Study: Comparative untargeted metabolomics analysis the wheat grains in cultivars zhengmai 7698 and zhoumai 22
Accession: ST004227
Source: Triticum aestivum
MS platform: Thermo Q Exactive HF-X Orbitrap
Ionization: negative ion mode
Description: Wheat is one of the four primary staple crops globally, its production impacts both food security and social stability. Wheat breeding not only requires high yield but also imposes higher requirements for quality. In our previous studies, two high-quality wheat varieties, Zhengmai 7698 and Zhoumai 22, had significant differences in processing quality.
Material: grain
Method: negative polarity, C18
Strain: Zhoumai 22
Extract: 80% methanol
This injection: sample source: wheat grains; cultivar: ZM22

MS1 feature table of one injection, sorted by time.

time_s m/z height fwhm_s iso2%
330 121.0284 3.0e7 6 -
330 419.1177 2.1e7 5 -
330 385.1144 1.4e8 4 3
330 445.1719 2.7e7 5 -
330 453.1019 1.4e7 4 -
331 593.1883 1.4e7 5 -
332 172.0972 3.2e7 4 -
332 129.0547 1.7e7 8 -
332 401.1820 3.3e7 9 -
332 151.0392 1.5e7 5 -
332 157.0498 1.3e7 5 -
333 186.1130 1.2e7 4 -
333 469.1927 1.7e7 6 -
333 246.0983 1.4e7 5 -
334 193.0501 2.8e7 5 -
334 387.0947 1.7e7 5 -
335 253.1082 1.7e8 5 1
335 209.1179 3.4e7 5 -
335 191.1072 2.5e7 5 -
335 321.0958 1.1e7 5 -
336 168.9886 1.5e8 4 -
336 212.9789 4.2e7 4 -
336 449.2032 3.0e7 5 -
336 959.2837 2.0e7 5 20
336 787.2830 1.8e7 5 11
336 591.1726 1.4e7 5 -
336 553.3240 1.2e7 5 22
336 403.1401 1.1e7 5 -
337 391.2709 1.0e7 6 -
337 337.1507 1.6e7 5 -
339 399.1663 6.5e7 5 -
339 373.1295 3.0e7 5 -
339 173.0812 1.2e7 5 -
340 307.1401 9.7e7 5 2
340 131.0703 2.0e7 5 -
340 405.1769 1.3e7 5 -
342 535.3129 4.6e7 7 -
342 365.1455 1.6e7 5 -
342 261.1345 1.3e7 4 -
342 537.3292 1.0e7 12 21
342 183.0657 2.7e7 5 -
343 259.0010 1.2e7 25 -
343 195.1022 1.4e7 5 -
344 287.1502 1.4e7 5 -
345 180.9886 2.1e7 9 -
346 533.2972 1.3e7 21 -
348 149.0963 3.0e7 5 -
348 237.1131 3.0e7 4 -
348 291.0074 1.3e7 28 -
348 305.1006 1.0e7 5 -
349 239.1288 3.9e7 4 -
350 187.0970 1.7e8 4 -
350 192.9887 1.6e7 19 -
350 209.0791 6.4e7 5 -
350 861.2470 2.1e7 5 14
350 243.1237 1.3e7 8 -
350 125.0961 1.3e7 4 -
350 277.0670 1.1e7 5 -
351 343.2127 2.0e7 14 -
352 171.1019 2.5e7 4 -
354 204.9888 1.3e7 21 -
354 373.1870 1.1e7 4 -
354 389.2553 1.2e7 13 38
354 323.0135 1.2e7 26 -
354 517.3020 1.1e7 23 -
354 246.9999 1.1e7 33 -
355 298.9431 1.0e8 4 4
355 563.3441 5.3e7 6 7
355 607.3343 1.6e7 8 -
356 421.2811 1.5e7 8 -
357 561.3284 2.1e7 11 -
357 521.3336 3.6e7 7 7
357 137.0234 1.9e7 4 -
358 519.3178 3.9e7 16 -
358 749.3608 2.2e7 6 -
358 751.3764 2.0e7 8 -
358 705.3710 2.0e7 8 -
358 707.3865 1.8e7 9 15
358 567.3390 1.5e7 6 -
359 665.3761 2.3e7 8 10
359 308.9979 1.1e7 28 -
360 663.3604 2.1e7 9 -
361 345.2283 1.2e7 8 -
361 373.0106 1.0e7 36 -
362 201.1128 1.2e7 4 -
362 487.3279 1.1e7 6 -
362 547.3492 4.2e7 5 6
362 591.3391 1.1e7 5 -
363 545.3335 2.0e7 5 -
363 307.1188 1.2e7 4 -
363 264.9908 1.1e7 22 -
363 341.0040 1.1e7 39 -
365 505.3388 1.8e7 6 -
365 551.3442 1.6e7 5 -
366 228.1603 1.8e7 4 -
367 325.2022 1.3e7 10 -
368 223.0973 1.1e7 4 -
370 268.9835 1.3e7 5 -
372 112.9845 3.2e7 33 -
373 327.2178 6.1e7 13 2
373 395.2052 1.2e7 13 -
373 345.2283 1.1e7 5 -
373 179.0707 1.1e7 4 -
374 215.1285 2.9e7 4 -
374 237.1106 1.6e7 4 -
374 373.2599 2.6e7 5 -
376 371.2440 1.2e7 8 -
376 405.2860 1.9e7 6 -
377 503.3231 2.0e7 22 -
377 331.2492 4.7e7 4 -
377 112.9845 3.4e7 6 -
377 399.2367 1.0e7 4 -
379 242.1760 3.1e7 4 -
380 501.3072 1.9e7 9 -
380 227.1286 1.3e7 5 -
380 289.1059 1.5e7 4 -
381 329.2335 1.4e8 8 2
382 112.9844 3.4e7 3 -
383 374.2450 1.1e8 4 3
383 307.1916 4.6e7 5 -
383 305.1759 3.0e7 4 -
383 357.2649 2.9e7 8 -
383 397.2208 2.9e7 8 -
383 359.2704 2.7e7 4 -
383 420.2506 1.7e7 4 -
383 375.1789 1.3e7 5 -
383 324.2181 1.1e7 5 -
384 355.2491 2.0e7 10 -
384 431.1711 1.9e7 4 -
385 193.0865 3.4e7 4 -
385 207.1022 2.9e7 5 -
386 287.2229 2.1e7 5 -
386 318.9801 2.6e7 4 6
387 545.3335 1.5e7 6 -
388 239.1287 1.2e7 4 -
389 290.1433 1.4e7 5 -
389 507.2614 1.2e7 4 -
391 276.1275 2.1e7 4 -
391 280.0615 1.4e7 4 -
393 311.1866 1.9e7 4 -
393 503.3229 1.1e7 5 -
393 359.2704 2.5e7 4 -
396 309.1711 1.6e7 4 -
397 313.2386 1.9e7 5 -
397 309.2073 7.9e7 5 -
397 377.1946 2.1e7 5 -
398 325.2021 1.7e7 5 -
398 253.0506 1.3e7 4 -
398 293.1760 1.3e7 4 -
399 112.9845 3.8e7 17 -
400 311.2229 5.2e7 5 2
400 379.2105 1.4e7 5 -
401 307.1917 5.7e7 5 2
401 375.1789 1.1e7 5 -
403 243.1600 1.1e7 4 -
403 368.9768 1.9e7 4 -
404 112.9844 3.7e7 2 -
405 263.1654 1.6e7 4 -
406 112.9845 3.8e7 2 -
410 285.1263 1.3e7 5 -
414 433.2808 1.8e7 5 4
414 313.2386 2.1e8 4 2
414 381.2260 5.1e7 4 3
414 449.2135 1.1e7 4 -
414 245.0818 1.1e7 4 -
416 194.0817 3.2e7 4 -
417 112.9844 4.1e7 7 -
421 311.2230 5.7e7 8 -
423 418.9737 1.7e7 4 -
424 112.9844 4.2e7 6 -
426 491.2667 4.2e7 5 6
426 112.9844 4.0e7 4 -
430 379.2103 1.6e7 6 -
431 266.1034 1.2e7 4 -
432 313.2385 1.7e8 4 2
432 381.2260 3.6e7 4 3
433 112.9844 4.1e7 8 -
435 233.1544 1.7e7 5 -
437 112.9844 4.1e7 7 -
439 242.9433 1.1e7 158 -
440 174.9553 4.3e7 167 -
445 112.9844 4.2e7 5 -
449 507.1974 2.4e7 6 6
449 575.1852 1.3e7 5 4
449 417.2283 1.8e8 5 4
449 485.2158 3.1e7 5 6
449 736.4930 1.4e7 53 13
450 112.9844 4.3e7 10 -
452 293.2123 7.0e7 5 2
452 361.1997 2.4e7 6 3
452 439.2101 1.3e7 4 5
455 295.2277 1.3e7 4 -
455 221.1543 1.1e7 4 -
459 112.9844 4.1e7 4 -
459 315.2541 1.5e7 4 -
462 112.9844 4.1e7 2 -
467 361.1997 1.1e7 5 -
469 269.0456 6.3e7 4 2
471 250.1447 1.4e7 5 -
472 295.2276 3.3e8 5 2
